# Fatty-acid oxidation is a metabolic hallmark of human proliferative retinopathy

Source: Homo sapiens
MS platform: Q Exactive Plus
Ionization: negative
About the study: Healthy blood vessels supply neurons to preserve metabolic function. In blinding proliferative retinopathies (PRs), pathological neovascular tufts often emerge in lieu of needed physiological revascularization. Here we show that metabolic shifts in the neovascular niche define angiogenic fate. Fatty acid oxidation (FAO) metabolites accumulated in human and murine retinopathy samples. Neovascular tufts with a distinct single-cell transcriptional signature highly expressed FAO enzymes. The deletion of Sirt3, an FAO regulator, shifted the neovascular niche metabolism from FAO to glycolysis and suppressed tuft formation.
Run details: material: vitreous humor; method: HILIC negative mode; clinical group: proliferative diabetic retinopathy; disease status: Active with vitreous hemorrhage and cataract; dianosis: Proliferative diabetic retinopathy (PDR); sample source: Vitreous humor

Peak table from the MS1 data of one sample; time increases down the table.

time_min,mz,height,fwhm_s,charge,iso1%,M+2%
11.19,174.962,9.1e5,306,-,-,-
11.19,172.951,4.5e5,14,-,-,-
11.20,89.024,1.1e6,2,-,-,-
11.20,234.929,2.9e5,242,-,-,-
11.21,136.991,3.6e5,19,-,-,-
11.23,173.962,1.5e5,1,-,-,-
11.23,76.970,1.6e6,5,-,-,-
11.25,89.024,1.2e6,3,-,-,-
11.25,210.932,2.0e5,183,-,-,-
11.25,115.004,1.7e5,37,-,-,-
11.26,172.966,4.9e5,308,-,-,-
11.26,172.952,3.8e5,4,-,-,-
11.26,212.067,1.4e5,6,-,-,-
11.28,208.935,4.1e5,237,-,-,-
11.28,172.968,2.0e5,96,-,-,-
11.29,76.970,1.8e6,2,-,-,-
11.29,234.922,1.7e6,263,-,-,-
11.29,89.024,1.2e6,3,1,5,-
11.29,95.980,5.5e5,28,-,-,-
11.29,293.945,3.7e5,239,-,-,-
11.30,165.019,1.5e5,28,-,-,-
11.30,212.065,1.7e5,18,-,-,-
11.34,76.970,1.6e6,2,-,-,-
11.36,89.024,1.1e6,3,-,-,-
11.36,172.952,3.8e5,2,-,-,-
11.40,76.970,1.6e6,3,-,-,-
11.40,89.024,1.1e6,2,-,-,-
11.40,172.951,4.0e5,11,-,-,-
11.42,212.067,1.4e5,8,-,-,-
11.44,172.951,4.1e5,9,-,-,-
11.45,76.970,1.5e6,2,-,-,-
11.45,156.001,2.2e5,113,-,-,-
11.50,89.024,1.1e6,4,1,4,-
11.51,76.970,1.5e6,1,-,-,-
11.51,121.030,1.5e5,47,-,-,-
11.51,172.950,4.3e5,7,-,-,-
11.52,76.970,1.6e6,2,-,-,-
11.53,286.912,2.7e5,216,-,-,-
11.56,172.952,3.6e5,4,-,-,-
11.57,212.067,1.5e5,11,-,-,-
